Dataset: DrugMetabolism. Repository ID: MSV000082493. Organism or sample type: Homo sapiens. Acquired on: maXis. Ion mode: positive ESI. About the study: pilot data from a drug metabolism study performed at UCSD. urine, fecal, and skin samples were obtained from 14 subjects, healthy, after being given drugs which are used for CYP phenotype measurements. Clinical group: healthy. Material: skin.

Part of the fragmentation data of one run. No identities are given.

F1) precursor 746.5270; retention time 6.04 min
744.8397 999
186.1208 928
244.1665 628
175.1318 590
621.4132 572
563.3813 545
447.2921 501
81.0266 474
331.2212 448
273.1877 445

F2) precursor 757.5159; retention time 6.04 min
757.5178 999
755.5564 116
117.0892 70
754.5462 53
244.1665 31
331.2305 30
753.5346 30
755.0403 26
457.3161 23
754.5904 22

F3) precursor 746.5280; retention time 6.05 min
744.8395 999
186.1231 944
244.1659 940
447.2954 823
215.1444 814
117.0879 667
273.1867 637
175.1312 595
157.1007 587
302.2063 570

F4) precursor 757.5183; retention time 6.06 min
757.5172 999
755.5604 90
755.0406 34
233.1746 25
186.1221 23
753.5380 23
754.5244 19
337.1114 16
244.1634 12
621.4213 12

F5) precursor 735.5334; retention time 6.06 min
175.1321 999
233.1729 900
137.1039 898
204.1525 889
117.0876 499
166.1251 441
108.0828 435
262.1949 423
101.0918 376
195.1477 267

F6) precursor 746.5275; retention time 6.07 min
186.1224 999
505.3318 896
215.1428 859
744.8403 795
244.1659 776
273.1841 657
117.0882 648
389.2486 580
302.2080 520
175.1320 507

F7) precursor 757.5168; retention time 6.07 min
757.5176 999
755.5497 55
753.5406 32
755.6207 30
117.0876 28
755.0508 27
447.2949 22
445.2301 20
754.5677 20
175.1322 20

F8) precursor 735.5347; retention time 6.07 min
175.1318 999
117.0870 862
233.1737 799
137.1036 553
166.1257 507
291.2180 459
204.1527 436
262.1957 434
108.0833 362
115.0706 348

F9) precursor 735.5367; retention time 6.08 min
175.1318 999
233.1739 701
117.0873 623
108.0833 551
262.1994 470
204.1543 368
137.1028 340
291.2181 323
166.1258 318
115.0704 224

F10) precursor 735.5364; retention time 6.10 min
117.0873 999
175.1315 916
233.1739 847
108.0818 741
137.1039 667
204.1537 443
166.1231 351
115.0730 274
195.1465 258
101.0919 224

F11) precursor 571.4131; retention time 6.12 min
569.4379 999
173.1510 305
115.1059 272
185.1357 178
81.0264 123
243.1766 101
214.1619 98
117.0899 94
552.5019 90
175.1306 70

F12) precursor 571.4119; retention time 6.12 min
569.4362 999
173.1518 269
185.1352 225
81.0273 207
115.1096 177
214.1547 160
117.0891 111
233.1740 100
317.1726 70
116.1139 52

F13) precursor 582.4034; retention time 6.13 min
582.4041 999
579.4425 68
580.5208 50
561.5061 43
81.0259 40
580.4126 39
580.4866 38
272.1982 34
505.3117 33
579.3375 30

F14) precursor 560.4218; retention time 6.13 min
175.1322 999
115.1088 927
117.0881 918
233.1775 353
291.2234 226
173.1559 209
558.3798 209
503.3397 200
115.0743 197
173.1089 148

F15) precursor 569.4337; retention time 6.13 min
569.4387 999
185.1393 170
214.1566 139
115.1083 114
173.1486 113
233.1781 68
567.4268 68
272.2003 63
427.3420 61
567.4817 58

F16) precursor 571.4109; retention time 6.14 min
569.4372 999
173.1507 242
214.1564 230
185.1321 221
81.0256 184
115.1096 146
317.1773 114
231.1943 111
117.0884 88
175.1324 84

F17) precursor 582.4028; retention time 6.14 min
582.4036 999
579.4996 74
580.3781 65
561.5012 60
579.4164 58
280.2596 51
505.3039 43
109.0964 37
562.5234 37
579.6694 36

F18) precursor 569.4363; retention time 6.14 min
569.4387 999
173.1539 194
214.1553 182
175.1318 128
185.1315 124
81.0250 123
231.1973 104
567.4299 103
174.1534 73
117.0902 70

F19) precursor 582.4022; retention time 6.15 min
582.4031 999
579.6611 68
580.3929 56
185.1331 53
505.3075 49
558.0143 47
579.4590 47
579.2184 40
283.2671 39
121.0927 38

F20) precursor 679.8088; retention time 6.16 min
365.1364 999
337.1053 458
366.1391 231
338.1073 168
677.4986 132
117.0883 75
468.3148 70
438.2923 64
467.3114 55
367.1365 54

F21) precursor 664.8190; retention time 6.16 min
117.0888 999
233.1747 790
175.1312 604
108.0828 536
661.9412 318
365.1335 304
115.0737 274
234.1779 250
662.4722 221
137.1030 212

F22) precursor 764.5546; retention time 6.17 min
233.1723 999
175.1302 974
117.0886 906
157.1187 669
195.1495 519
137.1026 510
166.1237 479
262.1985 460
108.0833 420
115.0725 386

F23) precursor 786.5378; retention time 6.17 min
786.5389 999
783.5939 285
365.1406 212
783.8639 211
783.5308 172
784.5864 171
366.1374 103
784.2042 95
244.1671 56
782.6014 51

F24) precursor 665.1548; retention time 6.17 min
663.4645 999
117.0879 459
175.1301 223
108.0819 215
661.4499 191
607.3902 151
115.0746 150
87.0405 127
137.1059 111
101.0910 102

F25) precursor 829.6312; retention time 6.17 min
829.6350 999
827.6282 344
826.6169 119
825.6295 98
825.5704 55
117.0851 53
137.1048 43
795.5477 43
301.2169 38
773.2715 36

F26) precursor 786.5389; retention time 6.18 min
786.5388 999
783.5983 280
784.5899 119
784.0613 89
783.8747 56
588.5316 40
365.1375 37
782.5831 31
783.0517 29
782.6475 27

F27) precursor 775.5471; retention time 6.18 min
244.1650 999
186.1223 866
447.2894 670
99.0760 620
389.2523 620
273.1841 542
215.1433 512
331.2235 512
621.4164 509
233.1731 498

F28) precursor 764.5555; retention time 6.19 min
175.1297 999
233.1740 770
117.0862 647
262.1938 486
108.0825 417
291.2171 398
761.5699 294
115.0734 260
99.0770 240
234.1759 236

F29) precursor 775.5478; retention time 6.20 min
215.1436 999
186.1218 979
273.1856 841
117.0882 793
244.1671 717
175.1315 573
389.2533 510
302.2072 492
505.3354 472
185.1152 457

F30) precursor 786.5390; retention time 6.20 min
786.5392 999
783.5958 138
784.5959 69
783.5359 58
784.2111 52
588.5377 41
783.8655 39
784.0607 38
365.1307 28
784.5287 27

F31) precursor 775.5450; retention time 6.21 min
186.1234 999
244.1649 992
273.1855 901
215.1440 752
117.0888 641
302.2090 595
175.1303 496
99.0768 467
331.2275 460
447.2964 421

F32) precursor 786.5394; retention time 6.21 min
786.5388 999
783.5916 107
784.5623 52
783.8743 52
783.5461 46
365.1376 42
784.1964 32
784.0632 31
605.5287 18
186.1219 17

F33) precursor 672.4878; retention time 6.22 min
117.0876 999
137.1034 900
175.1299 825
166.1258 671
108.0839 616
195.1496 564
233.1786 508
215.1449 430
99.0786 308
621.4149 308

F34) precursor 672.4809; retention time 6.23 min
117.0881 999
175.1339 753
137.1053 708
166.1224 671
195.1507 599
157.1215 585
215.1468 582
244.1639 582
108.0824 486
99.0789 459

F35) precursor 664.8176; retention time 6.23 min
117.0878 999
175.1311 431
108.0816 414
233.1738 384
137.1040 334
99.0784 328
295.2596 259
115.0727 226
195.1465 206
291.2150 163

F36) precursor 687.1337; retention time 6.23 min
687.1343 999
683.5069 352
683.5456 303
684.5019 241
685.4749 175
685.5113 117
685.5518 113
684.5483 112
99.0766 91
186.1200 85

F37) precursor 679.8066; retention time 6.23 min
365.1366 999
337.1039 572
366.1392 310
338.1123 127
409.2696 122
677.4722 114
267.1730 93
380.2465 92
186.1217 72
467.3071 71

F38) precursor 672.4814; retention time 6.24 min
137.1031 999
117.0868 819
166.1258 648
273.1886 567
108.0815 560
215.1571 548
233.1741 485
175.1305 459
505.3357 430
195.1479 403

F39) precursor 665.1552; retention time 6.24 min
663.4678 999
663.5157 730
117.0881 723
175.1305 666
233.1752 579
137.1040 491
108.0817 439
115.0720 364
99.0766 316
157.1195 248

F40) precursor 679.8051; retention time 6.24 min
365.1347 999
337.1040 688
366.1398 225
81.0254 142
338.1093 138
438.2912 131
496.3311 119
409.2643 117
267.1783 96
215.1484 96

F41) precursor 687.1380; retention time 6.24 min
687.1360 999
683.5170 209
685.5338 122
684.5419 100
685.4357 89
117.0872 67
166.1268 66
305.8755 57
684.6134 55
193.7729 53

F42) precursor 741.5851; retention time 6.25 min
741.5847 999
739.5693 307
433.3054 70
438.2982 57
438.7928 55
175.1348 48
554.3817 45
117.0838 43
525.3491 42
186.1239 39

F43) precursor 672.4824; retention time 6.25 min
108.0825 999
166.1266 831
137.1035 730
233.1754 707
117.0870 659
175.1299 611
195.8027 436
215.1380 420
115.0719 357
186.1238 354

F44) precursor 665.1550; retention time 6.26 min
117.0882 999
663.4686 876
175.1330 729
663.5143 721
108.0836 640
115.0721 518
233.1752 413
137.1043 355
99.0769 313
166.1234 258

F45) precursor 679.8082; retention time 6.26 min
365.1365 999
337.1029 385
366.1407 291
338.1093 113
438.2896 101
496.3344 79
380.2436 74
467.3067 70
389.2394 69
496.8301 69

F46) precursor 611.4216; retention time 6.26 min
611.4257 999
425.3779 69
609.4031 69
423.3607 37
609.4552 37
608.5266 33
591.5570 30
295.1564 30
452.7856 29
609.6074 29

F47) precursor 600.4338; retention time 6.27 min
173.1522 999
185.1326 552
115.1082 549
117.0872 442
81.0276 382
214.1530 375
597.4201 229
516.3942 216
597.4495 198
365.1360 193

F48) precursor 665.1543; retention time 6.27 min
117.0881 999
175.1311 987
663.4690 812
108.0822 611
233.1734 481
137.1032 440
204.1527 227
166.1268 221
157.1203 218
87.0409 210

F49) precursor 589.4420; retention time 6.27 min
175.1312 999
117.0894 613
173.1495 460
115.1079 339
586.0551 284
291.2239 281
101.0922 278
510.4442 250
587.4556 247
231.1989 203

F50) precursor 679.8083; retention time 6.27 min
365.1354 999
337.1063 514
366.1415 272
496.3290 157
338.1087 137
677.4419 134
117.0870 124
677.4865 117
247.8289 101
380.2478 85

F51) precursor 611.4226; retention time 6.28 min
611.4230 999
423.3574 51
425.3829 48
609.4669 46
424.3729 45
609.5181 31
205.1952 29
608.4977 27
123.1151 25
115.1037 23

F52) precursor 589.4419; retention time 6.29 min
117.0869 999
175.1298 446
115.1081 433
173.1500 340
115.0748 220
586.0401 158
587.4282 152
174.1571 145
177.1120 139
173.1139 136

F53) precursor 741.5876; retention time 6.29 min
741.5846 999
739.5659 275
433.3012 70
739.4989 43
467.3138 39
438.2910 38
435.2984 33
409.2746 30
738.7050 30
126.0935 28

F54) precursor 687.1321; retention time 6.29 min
687.1367 999
683.5387 105
685.5112 80
117.0869 77
685.4283 74
186.1234 61
175.1286 56
108.0845 50
99.0766 48
684.5141 42

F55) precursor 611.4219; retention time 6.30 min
611.4241 999
424.3665 52
423.3625 48
609.4434 43
608.9510 30
173.1526 27
590.4844 26
462.2746 25
133.0858 24
609.9177 24

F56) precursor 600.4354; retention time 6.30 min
173.1514 999
115.1087 487
409.3583 422
81.0260 412
185.1302 408
243.1804 376
413.3784 354
117.0869 258
395.3684 251
175.1454 240

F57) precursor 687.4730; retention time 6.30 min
687.4691 999
685.4299 197
438.2823 111
685.5146 110
108.0817 94
175.1313 78
684.4689 78
233.1732 74
685.1653 64
447.2927 61

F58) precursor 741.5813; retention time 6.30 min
741.5857 999
739.5699 155
467.3019 35
233.1763 33
738.5107 32
434.2917 32
229.2066 31
737.4994 30
433.2982 27
117.0891 26

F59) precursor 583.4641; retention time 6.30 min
583.4575 999
558.0150 131
395.3704 108
267.1577 104
137.1275 85
581.5047 82
396.3760 79
566.5148 67
128.1164 64
203.1261 61

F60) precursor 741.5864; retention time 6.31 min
741.5856 999
739.5691 283
738.5753 57
737.5830 37
313.1942 35
503.1073 28
554.3690 27
299.0631 26
434.2925 26
438.2915 26

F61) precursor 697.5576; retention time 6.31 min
697.5604 999
695.5370 259
694.5283 40
695.3875 35
99.0775 33
337.1039 33
157.1207 29
232.1178 27
325.2300 24
503.3252 24

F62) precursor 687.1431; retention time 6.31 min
687.1348 999
685.4358 184
175.1293 117
117.0874 92
603.4512 86
604.4463 72
233.1705 70
351.2240 66
684.5090 64
505.3303 56

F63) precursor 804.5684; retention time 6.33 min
186.1217 999
244.1660 910
117.0868 905
215.1470 883
273.1857 617
175.1309 595
302.2058 533
447.2990 485
801.6082 458
157.1194 444

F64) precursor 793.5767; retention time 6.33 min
233.1731 999
117.0892 752
291.2203 694
166.1272 675
175.1343 651
137.1050 583
108.0824 484
99.0762 413
262.1949 413
204.1577 361

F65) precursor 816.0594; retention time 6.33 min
816.0626 999
814.5585 251
813.6010 124
652.5956 85
653.5881 80
813.5408 53
813.0797 49
634.5775 48
117.0866 45
175.1277 37

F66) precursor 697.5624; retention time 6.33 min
697.5576 999
695.5363 193
695.4633 36
693.4798 35
694.4927 30
337.1068 29
621.4118 27
247.8280 26
407.3082 26
695.9603 25

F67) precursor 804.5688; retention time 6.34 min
117.0889 999
273.1891 982
175.1324 750
233.1741 680
244.1643 611
157.1192 596
215.1452 596
186.1222 584
447.2935 514
679.4603 450

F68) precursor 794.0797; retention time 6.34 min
175.1315 999
137.1055 760
233.1747 731
291.2169 492
108.0822 470
204.1555 370
117.0873 366
99.0765 343
262.1952 320
115.0708 280

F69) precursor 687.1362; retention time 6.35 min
687.1363 999
685.4350 826
603.4454 202
604.4404 88
685.5191 85
175.1293 81
605.4496 51
117.0881 50
115.0690 47
233.1769 46

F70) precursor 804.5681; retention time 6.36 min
186.1229 999
215.1438 800
117.0880 770
244.1667 682
157.1013 592
273.1893 584
389.2558 562
737.5043 562
621.4220 501
447.2921 444

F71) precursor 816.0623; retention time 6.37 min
816.0613 999
814.5509 118
813.5755 59
813.0669 33
652.5871 30
814.0897 28
621.4142 24
175.1309 23
233.1742 21
679.4608 18

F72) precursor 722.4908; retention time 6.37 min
663.4539 999
664.4587 480
607.3937 472
551.3295 350
495.2660 306
685.4366 173
665.4628 147
608.3925 147
552.3342 116
439.2019 82

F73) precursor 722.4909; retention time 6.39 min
663.4545 999
664.4595 444
607.3911 390
551.3284 222
495.2654 201
608.3948 168
685.4379 110
552.3298 105
665.4622 91
439.2057 89

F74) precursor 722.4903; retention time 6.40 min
663.4540 999
664.4584 449
607.3900 378
551.3300 287
495.2666 190
608.3937 175
685.4360 123
665.4633 106
552.3350 96
439.2036 95

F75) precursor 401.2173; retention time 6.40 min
399.3103 999
352.6789 919
353.6770 437
353.1824 343
163.0745 231
354.1689 201
368.0024 123
164.0791 114
378.0090 103
399.2467 101

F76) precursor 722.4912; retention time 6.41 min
663.4543 999
664.4584 460
607.3923 321
551.3290 196
608.3935 132
495.2675 130
685.4384 129
552.3333 93
665.4603 90
496.2683 58

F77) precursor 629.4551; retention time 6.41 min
627.4811 999
117.0875 236
173.1515 206
231.1981 191
185.1366 171
325.2782 131
81.0256 113
115.1089 110
175.1306 88
99.0381 85

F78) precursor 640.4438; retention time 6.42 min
640.4449 999
637.5002 101
411.3620 48
117.0881 47
337.0993 45
638.6058 44
559.4185 43
217.1102 35
637.9641 32
638.4755 31

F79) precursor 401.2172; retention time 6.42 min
399.3086 999
352.6805 697
353.1784 281
353.6769 250
115.9615 167
163.0735 150
377.9976 119
354.1815 116
354.6957 105
378.9943 97

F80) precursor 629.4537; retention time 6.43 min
627.4832 999
115.1083 545
214.1573 531
81.0273 503
173.1530 399
185.1381 399
231.1964 394
117.0875 302
243.1753 298
272.1953 179

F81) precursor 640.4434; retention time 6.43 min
640.4456 999
637.5352 64
337.1048 58
638.4857 49
637.4768 36
620.5292 35
415.2745 30
327.2065 28
325.1975 27
423.3785 24

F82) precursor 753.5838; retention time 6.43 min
753.5823 999
751.5684 172
751.5153 121
269.2467 86
108.0841 42
750.4241 40
215.1404 31
177.1178 30
337.2319 30
270.2480 29

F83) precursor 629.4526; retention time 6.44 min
627.4728 999
214.1518 812
173.1535 711
115.1072 604
185.1348 604
117.0875 423
231.1926 359
99.0777 346
81.0263 343
243.1789 333

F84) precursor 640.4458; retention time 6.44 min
640.4435 999
637.5122 85
325.2074 66
214.1498 39
115.1113 35
423.3700 32
284.2604 28
638.4884 28
173.1524 27
312.2961 27

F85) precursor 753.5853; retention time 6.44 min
753.5845 999
751.5720 133
751.5104 109
269.2467 58
751.4070 48
269.2717 27
117.0841 26
99.0746 26
157.0791 26
137.1119 23

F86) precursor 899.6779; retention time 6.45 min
899.6760 999
897.6553 80
307.2649 71
815.5739 57
895.6551 39
284.2696 34
686.4496 34
896.7326 32
235.0982 30
425.2370 29

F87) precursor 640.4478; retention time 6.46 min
640.4434 999
637.5286 76
637.4938 51
173.1480 42
407.2980 37
638.4959 37
217.1013 36
621.5685 35
637.4426 34
638.5999 34

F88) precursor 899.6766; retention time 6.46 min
899.6792 999
897.6701 68
308.2661 39
307.2607 36
896.7223 30
283.2678 27
895.6940 27
175.1276 25
241.2155 20
816.0617 20

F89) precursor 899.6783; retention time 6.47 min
899.6769 999
897.6673 77
896.7103 45
308.2649 29
895.7142 29
206.1422 26
252.1912 24
491.3473 22
817.1039 21
213.1639 20

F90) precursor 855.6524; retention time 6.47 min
855.6556 999
307.2630 93
853.6342 80
467.3264 57
133.0866 42
175.1312 40
851.7127 36
157.1210 35
255.2296 30
262.1962 30

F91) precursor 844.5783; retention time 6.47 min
844.5797 999
841.6328 531
842.6602 221
842.6308 195
841.5707 184
842.5791 123
307.2625 86
186.1237 84
279.1930 79
206.1306 77

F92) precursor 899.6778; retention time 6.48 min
899.6802 999
897.6649 117
307.2631 34
308.2734 29
897.7299 29
895.6638 28
221.1386 21
896.6678 20
271.2689 19
582.4402 18

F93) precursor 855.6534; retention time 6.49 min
855.6522 999
307.2650 99
853.6412 62
175.1286 61
233.1812 51
117.0859 44
852.5854 37
853.7209 35
852.7064 34
176.1314 27

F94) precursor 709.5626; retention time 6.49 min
709.5612 999
365.1363 314
707.5452 182
707.4911 176
366.1410 143
706.4929 82
706.1450 56
199.1281 49
117.0908 46
706.8096 46

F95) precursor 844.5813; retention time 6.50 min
844.5817 999
841.6316 62
842.5912 51
840.6458 42
841.5906 41
842.1089 41
842.2377 28
273.1853 27
365.1326 24
87.0398 24

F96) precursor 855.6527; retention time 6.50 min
855.6521 999
853.6398 112
307.2641 61
283.2659 34
852.7199 31
175.1350 30
852.5737 30
108.0830 23
851.6768 22
117.0873 19

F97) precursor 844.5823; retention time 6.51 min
844.5803 999
841.6294 54
842.1044 49
842.6007 47
679.4603 29
841.9207 24
841.5262 21
563.3780 20
842.6483 20
842.2559 17

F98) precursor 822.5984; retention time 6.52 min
175.1317 999
233.1745 989
117.0871 683
291.2170 656
204.1528 416
108.0825 404
137.1050 313
99.0769 284
159.1366 263
87.0404 262

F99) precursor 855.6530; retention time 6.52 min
855.6500 999
853.6367 119
307.2632 93
233.1733 67
175.1320 49
851.7077 36
308.2673 34
425.3166 29
115.0711 26
853.0673 25

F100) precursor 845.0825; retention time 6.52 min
845.0812 999
843.5728 185
842.6049 74
842.0934 60
841.6108 45
843.1046 39
307.2672 36
233.1706 25
841.9193 20
273.1876 19
